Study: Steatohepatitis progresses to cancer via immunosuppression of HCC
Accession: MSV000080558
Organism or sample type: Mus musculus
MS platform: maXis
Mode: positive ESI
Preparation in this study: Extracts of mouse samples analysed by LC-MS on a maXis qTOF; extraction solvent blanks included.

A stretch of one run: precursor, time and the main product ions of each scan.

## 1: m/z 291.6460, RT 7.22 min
91.057: 377
104.106: 1000
112.992: 227
125.001: 565
136.928: 630
150.828: 312
162.945: 266
167.048: 364
178.045: 364
180.960: 240
184.072: 903
198.968: 260
228.975: 279
240.100: 688
255.127: 331
258.041: 474
261.134: 312
283.144: 266

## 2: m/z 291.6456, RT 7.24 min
86.099: 428
104.105: 1000
119.082: 221
125.001: 214
131.084: 200
136.932: 671
158.036: 243
167.029: 257
168.208: 236
184.071: 850
185.075: 307
192.961: 386
207.056: 279
210.971: 214
218.992: 271
282.144: 221
283.147: 214
283.708: 264

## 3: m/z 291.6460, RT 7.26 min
104.104: 1000
110.108: 500
123.005: 419
125.000: 597
130.027: 468
145.057: 548
159.118: 597
166.109: 645
167.047: 484
184.066: 565
189.061: 613
198.974: 565
200.117: 452
218.957: 452
228.932: 532
228.984: 661
240.092: 871
251.200: 452

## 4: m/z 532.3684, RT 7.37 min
81.066: 13
86.097: 12
95.083: 22
121.099: 14
132.032: 13
137.129: 35
145.095: 14
155.078: 50
201.068: 94
202.073: 18
248.066: 17
260.111: 55
261.121: 22
388.294: 17
529.309: 43
529.347: 20
530.317: 20
532.367: 1000

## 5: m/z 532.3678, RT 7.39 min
81.071: 26
125.033: 17
133.104: 23
137.132: 52
160.001: 18
166.165: 17
200.081: 20
201.067: 167
202.067: 18
205.112: 15
213.121: 24
226.127: 42
245.078: 15
260.118: 31
431.179: 18
513.250: 16
530.337: 47
532.367: 1000

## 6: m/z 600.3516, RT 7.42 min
122.059: 274
140.071: 215
152.068: 173
188.090: 452
198.087: 75
206.102: 131
220.037: 181
276.063: 270
306.063: 77
498.293: 130
516.307: 573
517.312: 237
546.324: 105
564.326: 453
565.336: 97
582.334: 159
583.346: 81
600.352: 1000

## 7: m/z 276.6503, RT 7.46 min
95.083: 559
104.098: 535
121.100: 535
136.931: 559
139.026: 559
184.072: 1000
190.955: 582
209.081: 838
210.961: 605
217.113: 582
220.075: 698
229.987: 559
231.963: 698
240.094: 582
255.001: 628
256.122: 582
259.177: 559
268.152: 675

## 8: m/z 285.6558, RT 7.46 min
112.992: 401
136.933: 318
154.939: 248
167.045: 331
178.050: 191
184.071: 1000
198.971: 357
210.964: 656
216.975: 465
218.203: 236
228.977: 325
241.132: 458
246.987: 210
250.853: 204
264.722: 197
265.813: 210
266.281: 261
277.150: 809

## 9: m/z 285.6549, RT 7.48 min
86.105: 229
104.111: 217
136.931: 758
167.042: 306
179.118: 280
180.958: 223
184.070: 1000
186.039: 229
192.952: 287
210.962: 427
219.094: 236
228.981: 255
266.290: 478
267.143: 223
270.163: 248
276.830: 217
277.151: 650
280.975: 229

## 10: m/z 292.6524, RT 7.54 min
81.068: 277
116.988: 277
118.921: 313
126.137: 265
127.055: 289
161.021: 422
163.142: 301
184.071: 1000
209.008: 289
214.893: 422
237.985: 422
238.232: 337
251.169: 362
258.039: 398
261.136: 446
263.113: 289
270.967: 277
275.213: 325

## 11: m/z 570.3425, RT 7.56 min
95.047: 116
104.107: 413
122.059: 543
140.067: 110
146.984: 115
158.080: 540
176.091: 263
184.071: 596
220.034: 197
276.060: 125
438.297: 133
509.263: 542
510.275: 170
516.301: 782
517.312: 187
534.313: 215
568.333: 732
570.343: 1000

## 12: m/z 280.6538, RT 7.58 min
95.085: 508
121.100: 278
123.115: 349
125.000: 413
135.112: 254
136.931: 698
137.128: 318
157.070: 238
162.022: 238
166.062: 381
184.070: 1000
190.963: 357
228.976: 262
233.121: 246
240.097: 524
246.987: 326
249.140: 254
256.718: 246
